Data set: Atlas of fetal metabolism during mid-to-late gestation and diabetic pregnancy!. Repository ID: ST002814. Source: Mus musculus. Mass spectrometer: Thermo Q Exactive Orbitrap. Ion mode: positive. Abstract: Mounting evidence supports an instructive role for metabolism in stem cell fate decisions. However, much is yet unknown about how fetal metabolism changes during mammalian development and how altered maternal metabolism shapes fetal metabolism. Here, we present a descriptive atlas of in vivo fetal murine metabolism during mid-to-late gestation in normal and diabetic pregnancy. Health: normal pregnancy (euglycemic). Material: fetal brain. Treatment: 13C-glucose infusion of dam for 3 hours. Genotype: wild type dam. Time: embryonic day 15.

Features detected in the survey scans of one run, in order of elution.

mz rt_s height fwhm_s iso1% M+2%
160.186 373 2.0e5 28 - -
162.095 373 1.8e5 19 - -
160.127 373 1.8e5 25 - -
247.128 373 9.1e4 22 - -
136.061 373 5.3e4 47 - -
393.168 373 4.7e4 35 - -
102.091 373 4.1e4 13 - -
130.159 373 3.7e4 28 - -
116.143 373 3.6e4 25 - -
85.026 373 2.2e4 15 - -
100.112 373 1.8e4 29 - -
161.130 376 1.2e5 19 - -
213.063 376 1.2e5 19 - -
163.059 376 9.6e4 19 - -
117.077 376 9.4e4 15 - -
175.132 376 6.4e4 19 - -
270.119 376 4.2e4 16 - -
172.152 376 4.2e4 300 - -
276.144 376 3.7e4 19 - -
175.057 376 3.6e4 25 - -
165.113 376 3.4e4 47 - -
181.008 376 2.9e4 22 - -
283.281 376 2.3e4 47 - -
160.081 379 1.9e5 25 - -
160.124 379 9.2e4 25 - -
176.104 379 6.2e4 22 - -
407.110 379 5.9e4 16 - -
139.018 379 5.7e4 100 - -
154.044 379 4.9e4 41 - -
102.092 379 4.3e4 16 - -
112.076 379 4.0e4 25 - -
362.120 379 3.9e4 16 - -
275.134 379 3.5e4 19 - -
596.215 382 1.4e5 25 33 -
269.039 382 1.3e5 22 - -
144.102 382 6.1e4 25 - -
279.118 382 5.6e4 19 - -
230.042 382 5.3e4 19 - -
160.121 382 4.6e4 25 - -
160.148 382 4.5e4 16 - -
386.194 382 4.2e4 19 - -
158.081 382 3.6e4 44 - -
398.129 382 3.5e4 13 - -
235.117 382 3.0e4 47 - -
291.021 382 2.9e4 16 - -
146.098 382 2.3e4 13 - -
149.117 385 9.5e4 91 - -
162.076 385 7.9e4 25 - -
183.043 385 7.9e4 28 - -
262.128 385 6.7e4 19 - -
180.086 389 1.1e5 19 - -
212.126 389 8.7e4 63 - -
413.096 389 6.4e4 19 - -
305.127 389 4.9e4 16 - -
342.201 389 4.8e4 25 - -
156.102 389 3.9e4 22 - -
238.092 389 2.8e4 19 - -
220.081 389 2.8e4 28 - -
104.060 389 2.6e4 38 - -
280.263 389 2.5e4 32 - -
260.073 389 2.4e4 19 - -
244.117 389 2.2e4 35 - -
365.205 389 1.6e4 28 - -
118.120 389 1.3e4 16 - -
192.050 392 1.8e5 35 - -
203.052 392 1.2e5 16 - -
225.071 392 1.0e5 32 - -
202.071 392 7.0e4 22 - -
248.112 392 5.7e4 19 - -
168.076 392 5.2e4 19 - -
210.061 392 5.1e4 22 - -
330.129 392 4.5e4 22 - -
117.068 392 3.5e4 25 - -
203.074 392 2.8e4 16 - -
172.096 392 2.8e4 38 - -
208.045 392 2.7e4 19 - -
332.074 395 1.1e5 16 - -
344.088 395 1.1e5 28 - -
190.082 395 4.0e4 19 - -
190.118 395 3.2e4 22 - -
192.065 395 2.9e4 13 - -
209.077 395 2.8e4 16 - -
173.081 395 2.5e4 13 - -
135.066 395 2.3e4 51 - -
104.043 395 2.3e4 28 - -
246.133 395 2.3e4 35 - -
360.139 395 2.2e4 28 - -
104.083 395 2.0e4 25 - -
190.050 395 1.9e4 22 - -
170.069 395 1.6e4 13 - -
241.129 398 1.8e5 22 11 -
440.205 398 1.0e5 44 20 -
350.101 398 6.4e4 22 - -
204.098 398 6.2e4 38 - -
212.116 398 5.1e4 41 - -
164.066 398 4.0e4 119 - -
349.139 398 3.3e4 16 - -
171.089 398 3.1e4 32 - -
349.191 398 2.7e4 13 - -
224.185 398 2.0e4 32 - -
118.052 398 1.5e4 25 - -
212.063 401 1.7e5 41 - -
213.094 401 1.3e5 41 - -
164.029 401 1.3e5 19 - -
212.103 401 1.1e5 32 - -
193.094 401 8.6e4 25 - -
244.048 401 5.3e4 22 - -
252.107 401 4.1e4 22 - -
372.083 401 4.1e4 19 - -
277.089 401 3.8e4 22 - -
266.030 401 3.4e4 16 - -
345.168 401 3.1e4 16 - -
432.235 401 3.0e4 28 - -
189.106 401 2.9e4 28 - -
304.099 401 2.5e4 13 - -
401.176 401 1.9e4 25 - -
429.157 401 1.8e4 19 - -
186.123 401 1.8e4 19 - -
274.175 401 1.7e4 22 - -
406.131 404 1.7e5 22 21 -
212.086 404 1.5e5 22 - -
176.128 404 1.2e5 22 - -
211.088 404 1.0e5 22 - -
384.149 404 9.1e4 25 - -
274.091 404 8.7e4 22 - -
314.084 404 8.2e4 19 - -
292.102 404 6.6e4 25 - -
212.108 404 6.3e4 25 - -
411.160 404 5.7e4 16 - -
212.054 404 5.3e4 25 - -
396.128 404 5.3e4 13 - -
212.138 404 5.2e4 38 - -
236.073 404 4.9e4 19 - -
260.171 404 4.7e4 22 - -
219.097 404 4.6e4 28 - -
221.042 404 4.6e4 16 - -
232.042 404 4.5e4 22 - -
209.068 404 4.2e4 22 - -
363.106 404 3.7e4 13 - -
200.113 404 3.6e4 22 - -
228.123 404 3.4e4 38 - -
441.153 404 3.1e4 19 - -
423.182 404 3.1e4 57 - -
208.078 404 3.1e4 16 - -
422.105 404 2.9e4 16 - -
106.086 404 2.9e4 35 - -
382.199 404 2.7e4 35 - -
196.080 404 2.5e4 32 - -
387.018 404 2.5e4 13 - -
155.042 404 2.5e4 16 - -
265.102 404 2.3e4 13 - -
179.063 404 2.2e4 28 - -
236.112 404 2.2e4 28 - -
374.164 404 1.9e4 13 - -
213.159 404 1.6e4 22 - -
219.047 408 2.0e5 16 - -
332.094 408 1.8e5 16 13 -
358.196 408 1.8e5 19 13 -
429.170 408 1.3e5 16 - -
233.063 408 1.2e5 16 25 -
198.043 408 1.1e5 22 - -
174.076 408 1.0e5 19 - -
239.123 408 9.4e4 16 - -
503.207 408 8.4e4 19 - -
302.134 408 8.2e4 19 - -
181.033 408 7.8e4 13 - -
213.085 408 6.0e4 13 - -
173.092 408 5.8e4 25 - -
187.107 408 5.0e4 22 - -
302.144 408 4.8e4 19 - -
308.090 408 4.5e4 32 - -
346.123 408 4.4e4 19 - -
402.189 408 3.6e4 16 - -
502.275 408 3.5e4 19 - -
142.086 408 3.4e4 38 - -
311.107 408 3.2e4 25 - -
760.581 408 2.9e4 35 48 -
196.064 408 2.5e4 13 - -
138.599 408 2.4e4 16 - -
128.071 408 2.2e4 28 - -
327.103 408 2.1e4 16 - -
193.133 408 1.9e4 22 - -
212.129 411 2.1e5 28 8 -
120.060 411 1.9e5 16 - -
120.048 411 1.7e5 19 14 -
120.057 411 1.6e5 19 - -
189.087 411 1.6e5 22 14 -
279.047 411 9.5e4 13 - -
148.060 411 7.2e4 19 - -
102.028 411 5.2e4 16 - -
212.071 411 4.7e4 16 - -
231.097 411 4.7e4 25 - -
245.113 411 4.2e4 25 - -
102.067 411 3.7e4 16 - -
250.085 411 3.3e4 13 - -
487.278 411 3.1e4 13 - -
208.063 411 2.9e4 16 - -
373.207 411 2.9e4 13 - -
168.069 411 2.8e4 28 - -
171.138 411 2.0e4 28 - -
